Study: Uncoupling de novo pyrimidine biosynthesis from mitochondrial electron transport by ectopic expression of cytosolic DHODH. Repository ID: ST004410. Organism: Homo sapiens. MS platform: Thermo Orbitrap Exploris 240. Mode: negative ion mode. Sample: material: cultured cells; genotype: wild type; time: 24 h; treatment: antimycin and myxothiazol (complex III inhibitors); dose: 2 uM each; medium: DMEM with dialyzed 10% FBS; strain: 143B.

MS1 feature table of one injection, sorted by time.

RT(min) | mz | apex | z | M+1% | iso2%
7.16 | 463.987 | 1.4e5 | - | - | -
7.16 | 660.662 | 1.3e5 | - | - | -
7.16 | 570.993 | 1.3e5 | - | - | -
7.16 | 500.321 | 1.2e5 | - | - | -
7.16 | 756.505 | 1.2e5 | - | - | -
7.16 | 108.920 | 1.1e5 | - | - | -
7.16 | 606.328 | 8.6e4 | - | - | -
7.18 | 195.051 | 1.6e6 | - | - | -
7.18 | 362.969 | 2.7e5 | - | - | -
7.18 | 208.935 | 2.6e5 | - | - | -
7.18 | 328.484 | 2.5e5 | - | - | -
7.18 | 784.337 | 1.7e5 | - | - | -
7.18 | 464.986 | 1.7e5 | - | - | -
7.18 | 178.977 | 1.7e5 | - | - | -
7.18 | 587.994 | 1.4e5 | - | - | -
7.18 | 218.078 | 1.1e5 | - | - | -
7.18 | 677.664 | 9.8e4 | - | - | -
7.19 | 291.210 | 1.3e6 | 1 | 24 | 34
7.19 | 74.025 | 1.0e6 | - | - | -
7.19 | 168.989 | 5.6e5 | - | - | -
7.19 | 305.189 | 2.4e5 | - | - | -
7.19 | 766.669 | 2.1e5 | - | - | -
7.19 | 697.329 | 1.8e5 | - | - | -
7.19 | 730.002 | 1.7e5 | - | - | -
7.19 | 658.000 | 1.7e5 | - | - | -
7.19 | 394.975 | 1.6e5 | - | - | -
7.19 | 768.000 | 7.4e4 | - | - | -
7.21 | 162.842 | 2.2e6 | - | - | -
7.21 | 162.982 | 1.4e6 | - | - | -
7.21 | 131.035 | 7.2e5 | - | - | -
7.21 | 215.023 | 5.2e5 | - | - | -
7.21 | 164.012 | 2.3e5 | - | - | -
7.21 | 215.018 | 1.6e5 | - | - | -
7.21 | 105.019 | 1.5e5 | - | - | -
7.22 | 164.840 | 1.9e6 | - | - | -
7.22 | 319.241 | 1.5e6 | 1 | 20 | 35
7.22 | 154.028 | 1.1e6 | - | - | -
7.22 | 166.835 | 9.0e5 | - | - | -
7.22 | 118.993 | 7.3e5 | - | - | -
7.22 | 168.832 | 5.8e5 | - | - | -
7.22 | 164.838 | 5.6e5 | - | - | -
7.22 | 165.837 | 5.3e5 | - | - | -
7.22 | 129.019 | 4.0e5 | - | - | -
7.22 | 102.020 | 3.7e5 | - | - | -
7.22 | 116.035 | 3.2e5 | - | - | -
7.22 | 167.834 | 2.9e5 | - | - | -
7.22 | 156.025 | 2.9e5 | - | - | -
7.22 | 233.043 | 2.5e5 | - | - | -
7.22 | 328.168 | 2.3e5 | - | - | -
7.22 | 196.065 | 2.0e5 | - | - | -
7.22 | 364.118 | 1.9e5 | - | - | -
7.22 | 333.220 | 1.8e5 | - | - | -
7.24 | 219.034 | 1.4e6 | - | - | -
7.24 | 245.043 | 9.4e5 | - | - | -
7.24 | 217.023 | 8.5e5 | - | - | -
7.24 | 217.024 | 8.0e5 | - | - | -
7.24 | 347.074 | 7.6e5 | - | - | -
7.24 | 245.924 | 6.1e5 | - | - | -
7.24 | 94.925 | 5.5e5 | - | - | -
7.24 | 331.002 | 5.4e5 | - | - | -
7.24 | 607.133 | 5.0e5 | - | - | -
7.24 | 352.027 | 5.0e5 | - | - | -
7.24 | 103.999 | 4.4e5 | - | - | -
7.24 | 247.921 | 4.4e5 | - | - | -
7.24 | 84.991 | 3.6e5 | - | - | -
7.24 | 145.051 | 3.3e5 | - | - | -
7.24 | 103.004 | 3.1e5 | - | - | -
7.24 | 212.979 | 2.7e5 | - | - | -
7.24 | 609.130 | 2.5e5 | - | - | -
7.24 | 418.112 | 2.4e5 | - | - | -
7.24 | 187.061 | 2.1e5 | - | - | -
7.24 | 147.030 | 1.8e5 | - | - | -
7.24 | 349.071 | 1.7e5 | - | - | -
7.24 | 407.989 | 1.4e5 | - | - | -
7.24 | 100.971 | 1.4e5 | - | - | -
7.25 | 549.175 | 1.6e6 | 1 | 18 | 31
7.25 | 88.004 | 1.3e6 | - | - | -
7.25 | 87.009 | 1.2e6 | - | - | -
7.25 | 134.895 | 7.5e5 | - | - | -
7.25 | 329.006 | 6.9e5 | - | - | -
7.25 | 247.040 | 3.0e5 | - | - | -
7.25 | 132.868 | 2.6e5 | - | - | -
7.25 | 129.039 | 2.3e5 | - | - | -
7.25 | 136.892 | 2.2e5 | - | - | -
7.25 | 319.091 | 1.4e5 | - | - | -
7.25 | 188.093 | 1.3e5 | - | - | -
7.25 | 63.992 | 1.0e5 | - | - | -
7.27 | 729.238 | 9.2e5 | - | - | -
7.27 | 84.009 | 6.2e5 | - | - | -
7.27 | 350.030 | 5.9e5 | - | - | -
7.27 | 161.057 | 5.6e5 | - | - | -
7.27 | 226.863 | 4.3e5 | - | - | -
7.27 | 165.041 | 3.7e5 | - | - | -
7.27 | 530.094 | 2.2e5 | - | - | -
7.27 | 472.135 | 2.1e5 | - | - | -
7.27 | 731.235 | 1.9e5 | - | - | -
7.27 | 717.209 | 1.9e5 | - | - | -
7.27 | 187.098 | 1.9e5 | - | - | -
7.27 | 201.077 | 1.4e5 | - | - | -
7.28 | 197.808 | 1.3e6 | - | - | -
